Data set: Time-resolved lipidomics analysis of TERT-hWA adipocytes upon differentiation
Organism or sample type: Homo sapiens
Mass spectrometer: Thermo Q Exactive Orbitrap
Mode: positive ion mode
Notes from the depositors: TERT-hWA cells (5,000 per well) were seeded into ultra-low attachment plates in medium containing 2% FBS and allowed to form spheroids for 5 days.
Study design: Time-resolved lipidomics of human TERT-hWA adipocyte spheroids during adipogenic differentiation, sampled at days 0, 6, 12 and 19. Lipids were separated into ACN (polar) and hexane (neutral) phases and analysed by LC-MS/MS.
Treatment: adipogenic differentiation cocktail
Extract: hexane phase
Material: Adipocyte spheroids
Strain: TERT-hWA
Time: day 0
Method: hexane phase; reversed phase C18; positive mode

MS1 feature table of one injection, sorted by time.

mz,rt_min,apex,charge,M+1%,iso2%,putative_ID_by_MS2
616.4374,10.41,6.7e5,1,49,-,
588.4060,10.41,6.5e5,1,37,18,
658.5206,10.50,1.9e6,1,49,11,
630.4892,10.50,1.1e6,1,46,-,
376.3961,10.50,7.7e5,1,30,-,
393.3156,10.50,7.2e5,1,29,-,
531.4420,10.50,5.0e5,1,39,9,
492.4423,10.54,5.9e5,1,36,-,C31H58NO3+
369.3522,10.54,3.3e5,1,34,-,
490.4266,10.54,2.8e5,1,32,-,C31H56NO3+
546.4870,10.54,2.8e5,1,31,-,
524.5049,10.54,2.7e5,-,-,-,C33H65NO3 [M+H]+
513.3715,10.59,1.2e6,1,33,7,
497.3976,10.59,5.5e5,1,39,-,
383.2047,10.63,3.5e5,-,-,-,C18H32NaO7+
717.4521,10.63,2.7e5,1,62,-,
608.5258,10.72,3.4e5,-,-,-,
585.4492,10.72,3.1e5,1,42,-,
563.4671,10.77,8.9e5,1,36,-,C35H63O5+
580.4941,10.77,2.8e5,-,-,-,
663.4543,10.82,1.6e8,1,46,11,Tris(2;4-di-tert-butylphenyl)phosphate; C42H63O4P [M+H]+
680.4804,10.82,1.6e8,1,46,11,
708.5115,10.82,6.2e7,1,49,13,
685.4354,10.82,2.5e7,1,46,12,
764.5741,10.82,1.5e7,1,54,15,
723.5103,10.82,6.8e6,1,56,14,
750.5581,10.82,5.5e6,1,54,15,
736.5426,10.82,3.4e6,1,52,12,
694.4960,10.82,2.2e6,1,54,14,
726.4620,10.82,2.1e6,1,54,12,
722.5283,10.82,8.2e5,-,-,-,
784.5266,10.82,5.4e5,1,59,19,
796.5639,10.82,4.3e5,1,49,-,
792.6064,10.82,4.3e5,1,75,-,
821.4102,10.82,3.7e5,1,44,-,
745.4915,10.82,3.0e5,1,69,-,
701.4097,10.86,4.1e6,1,48,16,
778.5909,10.86,1.2e6,1,57,17,
663.4077,10.86,8.3e5,1,39,-,
753.4237,10.86,7.4e5,1,55,17,
680.4324,10.86,6.0e5,-,-,-,
607.3926,10.86,3.8e5,-,-,-,
663.5301,10.86,3.2e5,-,-,-,
708.4601,10.86,3.1e5,1,40,-,
796.5268,10.86,2.9e5,-,-,-,
721.5082,10.86,2.5e5,-,-,-,
610.1847,10.90,7.0e6,1,57,36,
1075.7132,10.95,2.4e5,1,89,42,
629.4572,11.13,6.4e5,1,53,10,
537.3959,11.26,9.7e5,1,31,-,
532.4406,11.26,5.4e5,1,32,-,
731.4676,11.26,2.9e5,1,55,-,
560.4720,11.26,2.8e5,1,34,-,
560.5023,11.31,2.3e6,1,36,8,
538.5205,11.31,1.9e6,1,40,8,Cer 34:1;O2; C34H67NO3 [M+H]+
520.5095,11.31,3.0e5,1,36,-,Cer 34:1;O2; C34H67NO3 [M+H-H2O]+
372.0665,11.44,2.6e5,-,-,-,
520.4738,11.58,3.6e5,1,35,-,Cer 33:3;O2; C33H61NO3 [M+H]+
324.2173,11.75,7.3e5,-,-,-,C18H30NO4+
715.4731,11.75,4.5e5,1,56,-,
634.5415,11.75,2.8e5,1,43,-,
537.5363,11.89,1.3e7,1,37,7,
559.5181,11.89,7.2e6,1,38,7,
582.5940,11.89,4.8e6,1,39,8,
638.6567,11.89,6.7e5,1,43,12,
575.4920,11.89,5.8e5,1,37,7,
562.5168,11.89,3.2e5,1,33,-,
624.6412,11.89,2.6e5,1,43,-,
540.5338,11.89,2.6e5,1,49,-,
684.2037,12.02,1.0e7,1,65,51,
637.4597,12.02,6.7e5,1,48,9,
632.5046,12.06,3.0e6,1,46,11,
660.5359,12.06,1.4e6,1,48,12,
653.4339,12.06,1.4e6,1,44,14,
574.5181,12.06,2.4e5,-,-,-,
722.5152,12.20,3.2e6,1,53,14,
727.4703,12.20,2.3e6,1,52,15,
750.5462,12.20,1.3e6,1,58,16,
743.4444,12.20,6.4e5,1,51,19,
705.4884,12.20,6.2e5,1,58,14,
679.4319,12.29,6.7e5,1,48,11,
724.4895,12.29,4.5e5,1,50,-,
374.0635,12.29,2.6e5,-,-,-,
717.3880,12.29,2.4e5,1,45,-,
744.1709,12.34,4.1e5,1,69,54,
548.5051,12.56,6.6e5,1,38,8,
569.4344,12.56,5.6e5,1,34,-,
666.5317,12.56,4.9e5,1,46,-,
671.4871,12.56,4.9e5,1,44,-,
576.5361,12.56,3.1e5,1,46,-,
624.2374,12.60,3.8e6,1,59,40,
255.0590,12.60,2.4e5,-,-,-,
610.5407,12.82,7.1e6,1,40,8,
605.5855,12.82,4.7e6,1,38,8,
436.3429,12.82,1.7e6,1,28,5,
626.5146,12.82,1.4e6,1,41,9,
358.2016,12.82,6.3e5,-,-,-,
633.6166,12.82,6.1e5,1,38,-,
717.5650,12.82,4.7e5,1,46,-,
609.5345,12.82,4.5e5,-,-,-,
570.5474,12.82,4.2e5,1,42,-,
712.6096,12.82,3.6e5,1,49,-,
604.5794,12.82,2.9e5,-,-,-,
588.5329,12.87,2.8e5,1,44,-,
563.4443,13.00,1.5e6,1,37,8,
586.5203,13.00,5.3e5,1,41,-,
579.4183,13.00,3.1e5,1,38,-,
558.4883,13.05,1.8e6,1,37,10,
369.3519,13.05,1.1e6,1,29,-,
553.4593,13.09,9.6e6,1,40,8,
548.5739,13.09,3.4e5,-,-,-,
548.5047,13.13,2.3e8,1,39,8,C35H66NO3+
576.5354,13.13,2.6e7,1,42,9,
475.4153,13.13,8.2e6,1,34,7,
531.4782,13.13,4.1e6,1,38,8,
419.3524,13.13,1.9e6,1,29,-,C27H47O3+
562.5200,13.13,1.5e6,1,38,9,
407.2948,13.13,8.5e5,1,28,-,
492.4415,13.13,6.9e5,1,47,-,C31H58NO3+
590.5524,13.13,4.1e5,1,40,-,
535.4743,13.13,3.3e5,1,48,-,
647.4107,13.13,3.1e5,-,-,-,
569.4335,13.18,1.6e7,1,39,9,
703.4724,13.18,1.0e6,1,60,16,
804.5921,13.18,4.7e5,1,49,-,
572.4342,13.22,5.0e5,1,25,-,
758.2223,13.27,6.3e6,1,72,54,
599.4650,13.36,2.5e5,-,-,-,
734.4788,13.40,5.4e5,1,58,15,
762.5102,13.40,4.0e5,1,51,-,
565.5677,13.49,7.1e6,1,39,8,C36H73N2O2+
587.5493,13.49,3.9e6,1,40,8,
610.6254,13.49,2.0e6,1,40,9,
643.5279,13.49,4.2e5,1,43,-,
666.6882,13.49,3.9e5,1,46,-,
638.5727,13.49,3.5e5,1,41,-,C39H76NO5+
603.5230,13.49,2.9e5,1,41,-,
667.5280,13.58,2.9e5,1,45,-,
612.5574,13.58,2.4e5,1,44,-,
617.5125,13.63,3.9e5,1,41,-,
529.4628,13.67,6.6e5,1,40,-,
698.2563,13.85,7.0e6,1,67,51,
538.3818,14.11,2.9e5,1,49,-,
832.2416,14.39,2.8e6,1,76,65,
647.4597,14.43,2.5e7,1,47,11,
429.2409,14.43,7.7e5,1,28,6,
685.4367,14.43,3.9e5,1,49,12,
351.0997,14.43,2.8e5,1,23,-,
701.4100,14.43,2.5e5,1,49,-,
780.5936,14.47,1.4e6,1,57,16,
808.6249,14.47,7.9e5,1,58,17,
785.5487,14.52,1.0e6,1,55,17,
801.5228,14.52,7.5e5,1,59,20,
873.5440,14.65,4.6e5,1,64,22,
868.5888,14.70,7.6e5,1,67,22,
778.5782,14.79,5.3e6,1,58,-,
783.5333,14.79,2.2e6,1,59,-,
806.6093,14.79,2.1e6,1,61,-,
799.5072,14.79,1.3e6,1,56,-,
761.5516,14.79,3.4e5,1,58,25,
772.2749,15.01,2.9e6,1,74,58,
593.5990,15.06,1.4e6,1,41,9,
615.5809,15.06,8.1e5,1,40,10,
638.6570,15.06,3.9e5,1,45,-,
670.6121,15.28,6.4e5,1,47,13,
648.6302,15.28,4.6e5,1,46,-,Cer 42:2;O2; C42H81NO3 [M+H]+
906.2607,15.37,1.0e6,1,84,73,
572.5052,15.37,2.7e5,1,39,-,
783.5335,15.55,2.4e5,1,55,-,
644.5964,15.73,5.9e5,1,45,10,
622.6146,15.73,4.7e5,1,38,-,Cer 40:1;O2; C40H79NO3 [M+H]+
798.6256,15.91,6.4e5,1,52,15,
803.5805,15.91,4.5e5,1,54,-,
751.6247,15.95,3.3e6,1,55,15,
773.6065,15.95,1.8e6,1,53,16,
796.6825,15.95,1.1e6,1,56,16,
733.6139,15.95,5.0e5,1,59,-,
846.2938,16.04,6.0e5,1,80,65,
778.5779,16.04,4.1e5,1,56,17,
783.5334,16.04,3.5e5,1,60,-,
799.5073,16.09,4.2e5,1,55,21,
980.2798,16.31,6.3e5,1,98,87,
529.4627,16.44,5.8e5,1,37,-,
669.5441,16.44,4.5e5,1,48,-,
664.5888,16.44,2.6e5,1,44,-,
672.6275,16.93,1.3e6,1,48,12,
650.6457,16.93,1.0e6,1,45,12,Cer 42:1;O2; C42H83NO3 [M+H]+
836.6560,17.11,5.0e5,1,64,-,
1055.2989,17.16,6.2e5,1,91,59,
1054.2981,17.16,5.8e5,-,-,-,
926.6669,17.20,1.3e7,1,69,24,
931.6219,17.20,7.8e6,1,68,25,
947.5956,17.20,4.1e6,1,71,31,
954.6976,17.20,3.9e6,1,71,27,
1010.7607,17.20,3.5e5,1,73,-,
940.6820,17.20,3.1e5,1,70,40,
996.7483,17.20,2.4e5,1,78,-,
1003.6593,17.55,2.4e5,1,65,-,
982.7297,17.64,3.0e5,1,77,29,
885.6741,17.69,2.3e5,1,56,-,
